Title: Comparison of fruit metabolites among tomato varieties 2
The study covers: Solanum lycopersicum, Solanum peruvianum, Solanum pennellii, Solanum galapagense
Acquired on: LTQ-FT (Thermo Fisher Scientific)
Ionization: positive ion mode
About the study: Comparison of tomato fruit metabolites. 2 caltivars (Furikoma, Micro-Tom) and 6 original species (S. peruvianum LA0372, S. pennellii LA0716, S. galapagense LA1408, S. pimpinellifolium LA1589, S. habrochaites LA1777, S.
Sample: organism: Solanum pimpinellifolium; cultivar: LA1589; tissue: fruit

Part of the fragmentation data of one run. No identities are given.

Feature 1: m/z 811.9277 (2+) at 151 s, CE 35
666.246,"625"
666.962,"970"
680.146,"1923"
680.920,"4150"
722.805,"436"
723.532,"942"
728.585,"512"
736.618,"2698"
737.447,"10000"
788.976,"2352"
794.385,"645"
1067.431,"486"
1164.451,"452"
1165.502,"962"
1166.481,"1606"
1222.475,"454"
1223.558,"629"

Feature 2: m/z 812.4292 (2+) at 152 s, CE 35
667.182,"1309"
680.488,"3364"
681.426,"4224"
723.932,"1294"
729.293,"434"
737.187,"5449"
737.974,"10000"
789.439,"2744"
794.629,"1406"
1068.537,"466"
1165.503,"925"
1166.546,"1532"
1167.486,"1133"
1223.505,"629"
1224.632,"635"

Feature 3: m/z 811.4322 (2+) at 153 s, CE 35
666.313,"998"
680.221,"5068"
681.001,"1427"
722.799,"1162"
723.466,"496"
728.134,"683"
736.774,"10000"
737.461,"2888"
788.334,"1991"
789.112,"516"
793.796,"1101"
1066.466,"618"
1164.481,"925"
1165.538,"1946"
1166.564,"478"
1222.473,"900"

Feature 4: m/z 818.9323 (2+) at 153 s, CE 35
308.248,"697"
415.261,"450"
455.171,"661"
472.191,"1376"
571.273,"747"
642.320,"594"
666.086,"2627"
680.041,"7363"
681.043,"716"
687.924,"1439"
722.404,"1543"
723.007,"1323"
728.113,"776"
736.266,"5767"
736.999,"4805"
744.500,"1692"
745.509,"585"
769.201,"450"
777.858,"5542"
778.582,"2861"
786.323,"7207"
787.049,"10000"
801.135,"2065"
802.049,"814"
808.357,"1112"
994.384,"834"
995.411,"566"
1065.427,"2822"
1066.451,"1526"
1164.476,"6167"
1165.484,"2732"
1166.644,"1050"
1221.438,"2479"
1222.521,"938"
1358.552,"1017"
1359.766,"606"

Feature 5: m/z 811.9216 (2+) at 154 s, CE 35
666.231,"628"
667.003,"1133"
680.637,"6382"
681.435,"1324"
723.377,"1490"
728.439,"914"
736.743,"4565"
737.501,"10000"
789.013,"3379"
794.207,"1165"
1065.673,"477"
1066.433,"559"
1067.474,"685"
1164.665,"676"
1165.666,"1095"
1166.547,"1626"
1222.666,"535"
1223.528,"838"

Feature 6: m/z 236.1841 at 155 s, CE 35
86.090,"10000"
87.099,"5596"

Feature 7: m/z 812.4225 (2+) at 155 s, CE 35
666.270,"640"
667.236,"869"
680.559,"3367"
681.411,"3987"
723.620,"1293"
736.795,"2380"
737.684,"10000"
738.478,"1716"
789.326,"2079"
790.005,"575"
794.629,"1252"
803.048,"570"
1066.442,"440"
1067.553,"453"
1068.507,"444"
1165.463,"840"
1166.505,"985"
1167.395,"968"
1223.625,"417"
1224.637,"650"

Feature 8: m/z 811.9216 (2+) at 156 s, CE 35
665.983,"419"
666.820,"972"
680.169,"1943"
680.971,"4294"
723.247,"1324"
736.690,"2576"
737.419,"10000"
738.369,"440"
788.984,"2502"
794.061,"899"
802.398,"478"
1065.463,"426"
1066.470,"564"
1067.453,"409"
1165.448,"1047"
1166.452,"1559"
1223.561,"594"

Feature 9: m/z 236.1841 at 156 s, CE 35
86.070,"10000"
87.089,"5981"

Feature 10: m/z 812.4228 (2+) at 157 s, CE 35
666.643,"947"
667.526,"1111"
680.568,"3262"
681.350,"2996"
681.964,"938"
722.769,"486"
724.078,"1727"
728.724,"524"
736.768,"2893"
737.720,"10000"
738.482,"1915"
789.441,"2922"
794.364,"628"
795.042,"974"
803.259,"643"
1066.440,"508"
1067.592,"478"
1068.584,"446"
1165.571,"677"
1166.589,"1256"
1167.585,"1036"
1222.480,"402"
1223.616,"680"
1224.585,"456"

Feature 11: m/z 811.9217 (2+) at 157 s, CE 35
666.681,"1207"
679.973,"1259"
680.726,"4985"
681.488,"1149"
723.315,"1317"
727.963,"460"
736.688,"3013"
737.438,"10000"
788.729,"1870"
789.532,"712"
794.101,"1137"
1066.606,"580"
1067.422,"671"
1164.523,"519"
1165.572,"998"
1166.523,"1810"
1222.546,"406"
1223.522,"529"

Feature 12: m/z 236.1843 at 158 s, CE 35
86.070,"10000"
87.119,"5513"

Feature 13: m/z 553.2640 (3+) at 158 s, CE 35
421.241,"837"
425.988,"1920"
451.499,"1423"
457.022,"1262"
466.377,"891"
473.781,"974"
481.252,"1362"
504.573,"957"
519.955,"1143"
527.666,"1676"
529.466,"981"
532.173,"986"
533.381,"1929"
534.042,"1603"
538.493,"1855"
541.638,"2190"
542.344,"1915"
547.276,"1181"
575.518,"3843"
583.305,"913"
621.614,"1798"
622.480,"918"
630.270,"1057"
631.129,"908"
632.013,"4934"
676.243,"1556"
677.066,"1876"
681.642,"1072"
690.517,"10000"
701.302,"1343"
702.012,"1321"
732.973,"3164"
733.841,"912"
746.728,"866"
747.608,"864"
821.127,"1089"

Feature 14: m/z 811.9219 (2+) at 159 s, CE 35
666.660,"1334"
679.988,"1190"
680.719,"5190"
681.432,"1168"
723.178,"2096"
723.903,"551"
728.603,"873"
736.777,"4846"
737.502,"10000"
738.364,"468"
788.867,"2844"
794.252,"1099"
802.738,"624"
1066.602,"725"
1067.510,"840"
1164.668,"637"
1165.649,"1558"
1166.510,"1630"
1167.532,"526"
1222.579,"517"
1223.549,"1115"

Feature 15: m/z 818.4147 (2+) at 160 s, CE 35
308.311,"594"
442.103,"495"
455.332,"417"
472.114,"572"
571.293,"451"
642.313,"541"
666.052,"1288"
680.068,"5674"
688.050,"522"
722.496,"1085"
727.749,"481"
736.519,"7080"
744.467,"1423"
778.060,"5010"
786.560,"10000"
801.116,"1620"
802.008,"483"
808.342,"432"
994.432,"993"
1065.480,"1337"
1066.464,"628"
1164.452,"4768"
1165.541,"1501"
1221.447,"1410"
1222.615,"543"
1358.527,"881"

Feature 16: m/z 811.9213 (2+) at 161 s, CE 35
666.033,"732"
666.897,"1866"
680.125,"2681"
680.881,"6553"
722.808,"797"
723.548,"1549"
728.284,"674"
729.010,"416"
736.886,"7124"
737.540,"10000"
738.361,"450"
788.977,"3242"
794.146,"1489"
802.567,"581"
995.534,"507"
1066.485,"717"
1067.494,"668"
1164.701,"739"
1165.545,"1493"
1166.526,"2159"
1222.618,"620"
1223.587,"858"

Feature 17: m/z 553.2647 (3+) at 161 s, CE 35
421.113,"1078"
426.007,"2734"
451.449,"1526"
457.159,"2424"
466.296,"917"
468.155,"963"
473.822,"880"
481.543,"883"
489.716,"1432"
504.357,"1232"
519.862,"1229"
527.615,"941"
529.484,"1302"
532.347,"2180"
533.616,"1694"
538.341,"1936"
541.934,"2766"
575.515,"3730"
583.394,"993"
621.665,"2419"
622.479,"1357"
630.584,"969"
632.065,"6177"
676.241,"2040"
676.986,"1500"
681.597,"1934"
682.301,"966"
690.486,"10000"
691.324,"1177"
701.307,"1158"
701.933,"1808"
724.967,"944"
733.030,"2769"
746.765,"1021"
747.545,"899"
821.154,"918"

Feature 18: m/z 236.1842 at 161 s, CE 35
86.105,"10000"
87.088,"6206"

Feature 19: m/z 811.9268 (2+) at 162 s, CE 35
666.609,"1588"
667.394,"403"
680.122,"2761"
681.010,"5669"
723.164,"1750"
724.011,"509"
729.174,"537"
736.738,"5342"
737.405,"10000"
738.113,"2490"
788.934,"3320"
793.778,"446"
794.437,"1027"
802.661,"404"
1065.404,"406"
1066.434,"789"
1067.461,"988"
1164.653,"726"
1165.577,"1420"
1166.518,"1492"
1167.514,"507"
1222.578,"564"
1223.573,"803"

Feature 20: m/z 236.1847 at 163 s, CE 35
86.078,"10000"
87.083,"5981"

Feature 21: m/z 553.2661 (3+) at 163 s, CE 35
425.701,"1750"
426.462,"2015"
451.466,"2744"
457.022,"3369"
460.652,"1390"
466.483,"1532"
468.113,"2119"
473.729,"1603"
481.094,"2625"
489.682,"1687"
498.288,"1644"
527.734,"1748"
529.548,"2771"
532.133,"2267"
533.234,"2058"
533.885,"2495"
538.406,"2778"
541.833,"8022"
575.594,"6367"
583.471,"1383"
621.714,"2927"
622.496,"2080"
630.594,"2117"
632.007,"9541"
632.894,"1815"
668.545,"1812"
676.319,"3250"
676.965,"2659"
681.687,"2377"
682.577,"1827"
690.293,"10000"
690.961,"7261"
701.546,"4260"
732.842,"2507"
733.511,"2233"
747.032,"2446"

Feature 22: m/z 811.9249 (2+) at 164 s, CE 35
666.127,"640"
666.942,"1240"
680.151,"2219"
680.997,"5298"
723.145,"1359"
736.643,"3557"
737.328,"10000"
737.953,"2605"
788.940,"2729"
793.735,"596"
794.459,"1129"
1066.544,"453"
1067.472,"609"
1164.681,"742"
1165.537,"1154"
1166.502,"1494"
1222.649,"414"
1223.539,"775"

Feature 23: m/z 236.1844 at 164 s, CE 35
86.071,"10000"
87.095,"5791"

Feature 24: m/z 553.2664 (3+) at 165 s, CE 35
425.866,"1761"
451.319,"700"
457.145,"1058"
460.828,"839"
466.534,"940"
468.034,"881"
473.373,"908"
481.499,"1232"
489.173,"687"
490.108,"915"
498.602,"829"
519.639,"1057"
527.868,"1034"
529.357,"1185"
531.969,"990"
532.841,"1011"
533.540,"1005"
538.103,"804"
541.847,"3538"
547.239,"1022"
575.464,"3252"
621.940,"2284"
622.844,"866"
630.457,"1066"
631.929,"5044"
632.920,"646"
667.855,"1131"
676.483,"2864"
681.643,"1631"
690.558,"10000"
691.435,"700"
701.447,"1086"
702.103,"923"
732.740,"1072"
733.431,"1265"
747.058,"1793"

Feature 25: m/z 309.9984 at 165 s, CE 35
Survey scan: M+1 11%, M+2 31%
176.964,"445"
202.059,"725"
204.113,"1971"
208.208,"573"
209.085,"542"
244.063,"2637"
245.230,"517"
246.051,"5459"
247.019,"766"
267.962,"4709"
282.012,"10000"

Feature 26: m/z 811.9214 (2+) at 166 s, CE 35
666.201,"839"
666.976,"1611"
680.183,"2500"
680.994,"5688"
723.231,"2013"
724.075,"428"
728.721,"456"
736.633,"3735"
737.325,"10000"
737.953,"2781"
789.161,"2981"
794.106,"1732"
802.614,"501"
1066.510,"423"
1067.564,"663"
1164.503,"754"
1165.506,"1456"
1166.498,"2024"
1222.468,"511"
1223.430,"927"

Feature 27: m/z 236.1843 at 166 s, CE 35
86.069,"10000"
87.092,"5830"

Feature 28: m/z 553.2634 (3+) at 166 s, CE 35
425.891,"2485"
451.517,"2930"
457.061,"3367"
460.958,"1729"
466.466,"1147"
468.186,"1038"
473.913,"2224"
481.410,"3108"
489.143,"1533"
490.071,"1343"
510.724,"1343"
519.601,"2251"
527.670,"1873"
529.477,"2036"
532.298,"1866"
533.482,"2876"
538.507,"2769"
541.949,"5796"
547.154,"1110"
575.530,"7627"
583.275,"1353"
621.925,"3088"
622.801,"1274"
631.985,"8472"
669.360,"1274"
676.235,"3005"
676.989,"3362"
681.559,"2104"
690.271,"10000"
690.887,"7026"
691.488,"1426"
701.654,"4880"
724.828,"1919"
732.831,"1735"
733.545,"2435"
746.987,"3010"

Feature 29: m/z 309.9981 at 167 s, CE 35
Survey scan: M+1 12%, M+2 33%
177.022,"513"
202.066,"933"
204.124,"1954"
208.101,"411"
209.165,"515"
244.043,"2739"
245.217,"610"
246.043,"5605"
247.111,"688"
268.003,"4414"
281.984,"10000"

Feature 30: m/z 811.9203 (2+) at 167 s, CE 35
666.137,"488"
666.915,"1307"
680.153,"2129"
680.961,"3694"
723.543,"1548"
736.653,"2629"
737.430,"10000"
788.925,"2402"
794.134,"1123"
794.869,"411"
802.509,"495"
1067.608,"475"
1164.540,"600"
1165.572,"1299"
1166.549,"1538"
1223.434,"611"

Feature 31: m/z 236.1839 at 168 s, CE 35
86.082,"10000"
87.091,"5610"

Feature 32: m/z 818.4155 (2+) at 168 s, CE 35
439.976,"483"
441.941,"610"
472.217,"990"
665.837,"1133"
666.445,"576"
680.068,"5786"
687.753,"656"
688.513,"632"
722.680,"1588"
727.772,"610"
736.526,"6870"
744.490,"1034"
778.016,"5698"
786.599,"10000"
800.832,"1198"
801.602,"1552"
808.492,"674"
994.413,"1111"
1065.432,"1934"
1066.578,"764"
1164.493,"4075"
1165.557,"1896"
1221.601,"1377"
1222.510,"593"
1358.657,"753"

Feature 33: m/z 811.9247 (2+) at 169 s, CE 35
666.139,"1296"
666.844,"839"
680.255,"2695"
681.089,"4834"
723.406,"1342"
728.604,"977"
736.770,"5103"
737.500,"10000"
738.428,"511"
788.796,"1919"
789.494,"641"
794.013,"1323"
802.571,"649"
1065.571,"409"
1067.551,"695"
1164.589,"677"
1165.493,"1519"
1166.516,"1642"
1167.459,"480"
1222.591,"639"
1223.527,"549"

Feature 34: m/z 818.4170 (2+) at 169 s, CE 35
439.904,"473"
441.965,"548"
472.155,"1025"
571.299,"486"
642.325,"424"
665.833,"1603"
666.439,"629"
680.065,"5781"
687.609,"534"
722.435,"1503"
736.538,"6978"
744.261,"884"
744.903,"407"
778.035,"5498"
786.630,"10000"
801.147,"2263"
801.923,"623"
808.441,"487"
994.476,"887"
1065.495,"1727"
1066.503,"637"
1136.577,"461"
1164.538,"4468"
1165.543,"1843"
1221.558,"1547"
1222.622,"944"
1358.520,"688"
1359.620,"462"

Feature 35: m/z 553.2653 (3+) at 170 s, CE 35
426.030,"2686"
426.820,"1181"
451.402,"1770"
457.280,"1722"
460.797,"1980"
467.569,"1276"
473.998,"2869"
481.137,"1821"
498.210,"1125"
504.588,"1536"
528.025,"1761"
529.441,"1582"
532.202,"4556"
533.415,"2559"
534.108,"2468"
535.992,"1228"
538.221,"3269"
541.930,"5972"
547.094,"1693"
575.347,"4729"
602.251,"1594"
621.994,"2888"
623.007,"1484"
631.977,"8301"
632.838,"1782"
676.289,"4641"
677.016,"1689"
681.671,"2722"
682.391,"1346"
690.287,"10000"
690.992,"9419"
701.705,"3706"
724.509,"2544"
732.762,"3218"
733.487,"1906"
747.109,"3782"

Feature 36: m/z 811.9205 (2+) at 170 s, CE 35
665.892,"404"
666.738,"1375"
667.453,"470"
680.556,"6069"
681.477,"1427"
722.673,"541"
723.368,"1259"
728.207,"519"
736.702,"4033"
737.335,"10000"
737.956,"2634"
788.988,"3154"
793.779,"636"
794.617,"975"
1066.490,"406"
1067.401,"584"
1164.569,"579"
1165.520,"1052"
1166.510,"1801"
1167.482,"548"
1222.453,"567"
1223.512,"677"

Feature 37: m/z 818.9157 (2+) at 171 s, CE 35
472.328,"763"
571.345,"576"
665.818,"1011"
666.796,"404"
680.052,"5444"
688.059,"695"
722.641,"1108"
727.735,"503"
736.548,"6992"
737.498,"588"
744.347,"1255"
745.335,"629"
777.819,"3804"
778.573,"2169"
786.640,"10000"
787.517,"1316"
801.015,"1271"
801.919,"742"
808.411,"491"
809.616,"660"
994.461,"884"
1065.445,"1442"
1066.549,"843"
1164.449,"3293"
1165.527,"2017"
1221.540,"1342"
1222.537,"1016"
1358.544,"686"

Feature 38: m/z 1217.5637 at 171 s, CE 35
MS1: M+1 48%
606.350,"2236"
608.103,"2986"
996.892,"10000"
1005.148,"4485"

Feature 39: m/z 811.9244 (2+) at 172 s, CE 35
666.532,"1492"
680.218,"2069"
680.948,"4429"
723.522,"1143"
728.722,"527"
736.783,"3811"
737.485,"10000"
788.800,"1926"
789.517,"903"
793.982,"791"
794.821,"699"
802.642,"566"
1066.367,"634"
1067.359,"479"
1164.442,"498"
1165.481,"1018"
1166.509,"1660"
1222.539,"813"
1223.568,"536"

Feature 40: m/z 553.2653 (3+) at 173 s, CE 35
425.894,"3074"
451.383,"2479"
457.317,"3276"
460.877,"2015"
468.029,"1169"
481.197,"1283"
489.832,"1255"
498.253,"1250"
519.671,"1371"
527.458,"1309"
528.304,"1733"
529.605,"1672"
532.150,"1975"
532.888,"1361"
533.811,"2408"
538.456,"3213"
541.454,"1864"
542.131,"5220"
547.346,"1400"
575.531,"5718"
583.346,"1245"
621.658,"1925"
622.512,"2467"
632.058,"7065"
632.953,"1593"
676.301,"2515"
676.982,"2915"
678.122,"1700"
681.566,"1829"
690.259,"10000"
690.961,"9780"
701.295,"2402"
702.164,"3149"
732.845,"2620"
733.606,"1802"
747.014,"2228"
